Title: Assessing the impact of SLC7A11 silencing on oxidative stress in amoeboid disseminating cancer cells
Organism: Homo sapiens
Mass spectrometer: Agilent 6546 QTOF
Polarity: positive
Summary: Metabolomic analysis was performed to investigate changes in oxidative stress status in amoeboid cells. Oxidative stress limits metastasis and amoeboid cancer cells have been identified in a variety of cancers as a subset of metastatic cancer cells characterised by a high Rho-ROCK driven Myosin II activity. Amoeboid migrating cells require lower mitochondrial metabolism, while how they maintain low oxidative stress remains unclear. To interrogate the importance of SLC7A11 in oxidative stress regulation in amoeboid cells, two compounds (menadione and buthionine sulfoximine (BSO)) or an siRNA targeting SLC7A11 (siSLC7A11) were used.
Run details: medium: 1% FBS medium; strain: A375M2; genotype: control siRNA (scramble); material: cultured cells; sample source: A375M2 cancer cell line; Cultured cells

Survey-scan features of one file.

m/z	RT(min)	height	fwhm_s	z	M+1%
259.129	18.53	5.7e3	7	-	-
223.110	18.54	1.3e4	6	-	-
340.186	18.54	1.1e4	6	1	33
145.064	18.54	7.6e3	4	-	-
326.658	18.56	1.1e4	4	-	-
326.680	18.56	9.9e3	3	-	-
326.636	18.56	9.3e3	4	3	39
355.152	18.58	6.6e3	9	-	-
604.377	18.58	6.3e3	6	1	58
429.186	18.59	6.5e3	15	-	-
495.217	18.61	8.4e3	6	-	-
429.165	18.63	9.1e3	5	-	-
451.228	18.63	9.1e3	6	-	-
289.176	18.63	5.6e3	9	-	-
550.288	18.64	1.6e4	5	1	30
353.134	18.64	1.5e4	6	1	24
528.305	18.64	1.3e4	7	-	-
599.235	18.64	1.1e4	5	1	44
431.238	18.64	1.1e4	73	-	-
592.261	18.64	6.3e3	9	1	38
359.238	18.66	1.5e4	7	1	22
572.269	18.66	8.9e3	5	1	42
481.267	18.66	5.5e3	8	-	-
236.028	18.68	1.1e4	5	-	-
121.039	18.68	9.4e3	34	-	-
573.167	18.68	7.1e3	6	1	56
304.310	18.69	5.5e3	10	-	-
340.392	18.69	5.4e3	5	-	-
209.152	18.71	1.8e4	6	-	-
336.177	18.71	7.0e3	5	-	-
416.371	18.71	5.8e3	9	-	-
606.391	18.71	5.2e3	29	-	-
113.132	18.73	7.0e3	32	-	-
929.676	18.73	6.5e3	10	-	-
451.192	18.73	6.0e3	5	-	-
322.178	18.73	5.1e3	4	-	-
205.158	18.74	7.6e3	10	-	-
436.340	18.76	1.5e4	56	-	-
527.252	18.76	8.2e3	6	-	-
387.270	18.76	6.8e3	9	-	-
413.506	18.76	6.3e3	34	-	-
548.292	18.76	5.2e3	32	-	-
544.336	18.76	5.2e3	8	-	-
819.513	18.78	1.5e4	56	-	-
481.252	18.78	1.4e4	66	-	-
343.244	18.78	5.5e3	7	-	-
416.273	18.79	2.4e4	56	-	-
299.217	18.79	8.5e3	7	-	-
279.168	18.79	7.5e3	6	-	-
358.348	18.83	1.4e4	77	-	-
771.417	18.83	8.0e3	6	1	51
333.314	18.83	6.9e3	65	-	-
305.207	18.83	6.7e3	22	-	-
105.033	18.84	1.6e4	6	-	-
343.131	18.84	1.4e4	6	-	-
222.148	18.84	1.2e4	6	-	-
261.087	18.84	1.1e4	6	-	-
226.950	18.84	9.8e3	83	-	-
189.015	18.84	9.2e3	53	-	-
415.313	18.84	6.5e3	12	-	-
381.086	18.84	5.5e3	5	-	-
607.399	18.84	5.3e3	7	-	-
340.392	18.86	1.9e4	5	-	-
755.388	18.86	1.2e4	6	1	59
355.153	18.86	5.8e3	6	-	-
484.228	18.86	5.7e3	5	-	-
397.139	18.88	2.7e4	5	1	34
413.242	18.88	1.7e4	33	1	24
581.253	18.88	8.3e3	8	1	43
381.108	18.88	7.7e3	6	-	-
798.583	18.88	7.2e3	35	1	63
437.343	18.88	5.7e3	55	-	-
149.030	18.89	2.8e4	25	1	14
757.403	18.89	2.3e4	5	1	42
820.516	18.89	8.7e3	56	-	-
607.238	18.89	7.8e3	7	-	-
787.410	18.89	6.9e3	5	1	54
365.264	18.91	8.3e3	37	-	-
584.379	18.91	5.8e3	30	2	53
487.227	18.93	1.0e4	10	-	-
481.401	18.93	6.1e3	6	-	-
119.085	18.94	1.5e4	7	-	-
433.181	18.94	1.1e4	5	-	-
666.235	18.94	9.6e3	6	-	-
369.382	18.94	9.3e3	15	-	-
734.223	18.94	6.8e3	5	-	-
541.238	18.96	6.4e3	7	-	-
268.298	18.98	9.6e3	4	-	-
519.348	18.98	7.5e3	6	1	43
351.027	18.98	5.9e3	7	-	-
562.364	18.98	5.8e3	30	-	-
251.124	18.99	1.7e4	7	-	-
326.389	18.99	1.1e4	10	-	-
280.161	18.99	1.0e4	57	-	-
641.400	18.99	6.6e3	7	-	-
504.278	19.01	1.5e4	8	1	32
337.118	19.01	1.1e4	5	-	-
425.125	19.01	5.7e3	5	-	-
589.252	19.01	5.4e3	5	-	-
591.264	19.01	5.4e3	4	-	-
457.151	19.03	2.1e4	6	1	32
435.171	19.03	1.4e4	6	-	-
475.322	19.03	1.3e4	11	1	35
847.424	19.03	7.3e3	5	-	-
329.170	19.03	6.3e3	19	-	-
491.224	19.03	5.2e3	5	-	-
437.212	19.04	1.4e4	8	1	31
607.239	19.04	1.2e4	6	1	44
505.202	19.04	6.8e3	5	-	-
311.293	19.06	9.1e3	15	-	-
556.454	19.06	8.2e3	10	1	49
297.167	19.06	5.5e3	10	-	-
451.191	19.08	1.5e4	5	1	36
426.340	19.08	8.2e3	7	-	-
428.372	19.08	7.2e3	10	-	-
659.256	19.09	1.9e4	6	1	35
313.233	19.09	1.3e4	7	-	-
382.314	19.09	1.2e4	6	-	-
200.200	19.09	8.8e3	8	-	-
472.227	19.09	8.5e3	7	-	-
409.234	19.09	6.5e3	8	-	-
1083.798	19.09	6.4e3	14	-	-
354.408	19.11	1.1e4	5	-	-
365.287	19.11	7.7e3	6	-	-
539.316	19.13	1.7e4	8	1	29
321.261	19.13	9.7e3	7	-	-
241.176	19.13	6.5e3	8	-	-
389.361	19.13	5.6e3	28	-	-
255.192	19.14	1.2e4	7	-	-
1081.545	19.14	1.0e4	5	1	69
789.354	19.14	8.9e3	8	1	54
509.225	19.14	8.9e3	5	-	-
519.179	19.14	8.5e3	6	-	-
710.223	19.14	8.2e3	6	-	-
571.218	19.14	7.1e3	5	-	-
1051.808	19.14	5.8e3	7	-	-
397.139	19.16	1.1e4	6	-	-
642.236	19.16	1.0e4	8	1	37
691.260	19.16	8.6e3	5	-	-
787.415	19.16	6.7e3	4	-	-
269.207	19.16	5.8e3	7	-	-
611.243	19.18	1.5e4	7	1	46
618.314	19.19	1.6e4	8	1	45
232.111	19.19	1.4e4	5	-	-
596.331	19.19	1.4e4	7	1	46
322.200	19.19	1.1e4	8	-	-
324.194	19.19	7.7e3	5	-	-
400.393	19.19	6.6e3	26	-	-
203.105	19.19	5.4e3	9	-	-
549.228	19.21	1.8e4	5	1	28
353.191	19.21	1.2e4	20	-	-
505.202	19.21	1.1e4	4	-	-
672.417	19.21	6.1e3	28	-	-
579.208	19.21	5.2e3	4	-	-
199.111	19.23	7.8e3	7	-	-
405.166	19.23	7.2e3	7	-	-
259.131	19.23	5.6e3	6	-	-
435.175	19.24	8.6e3	8	-	-
831.567	19.24	7.1e3	55	1	68
930.671	19.24	5.8e3	27	-	-
571.373	19.24	5.7e3	7	-	-
591.404	19.24	5.5e3	15	-	-
540.353	19.26	6.9e3	19	-	-
389.192	19.26	6.5e3	6	-	-
971.308	19.26	6.0e3	4	-	-
843.365	19.28	2.7e4	8	1	52
497.219	19.28	2.0e4	5	1	43
363.176	19.28	1.9e4	6	-	-
245.152	19.28	1.7e4	20	1	21
409.218	19.28	1.5e4	5	1	32
523.248	19.28	6.4e3	21	-	-
407.202	19.28	5.7e3	17	-	-
636.356	19.28	5.6e3	15	-	-
365.191	19.28	5.5e3	34	-	-
929.671	19.29	1.6e4	29	1	25
335.254	19.29	8.0e3	8	-	-
371.122	19.29	6.6e3	4	-	-
181.157	19.29	6.5e3	9	-	-
467.201	19.31	1.1e4	5	-	-
444.402	19.31	7.6e3	7	-	-
1070.791	19.31	5.5e3	13	-	-
771.417	19.31	5.1e3	18	-	-
383.159	19.33	1.2e4	7	-	-
837.340	19.33	8.3e3	5	-	-
305.173	19.34	2.8e4	12	1	28
185.131	19.34	1.2e4	8	-	-
876.564	19.34	7.3e3	16	-	-
243.134	19.36	1.9e4	7	-	-
157.100	19.36	1.2e4	12	-	-
655.300	19.36	9.1e3	4	-	-
105.033	19.36	6.2e3	11	-	-
330.159	19.36	5.5e3	7	-	-
881.532	19.38	2.7e4	6	1	63
679.279	19.38	2.1e4	5	1	44
597.264	19.38	1.2e4	5	-	-
131.048	19.38	9.1e3	5	-	-
103.053	19.38	7.7e3	5	-	-
373.215	19.38	7.0e3	5	-	-
273.165	19.38	5.8e3	62	-	-
321.239	19.39	1.5e4	29	-	-
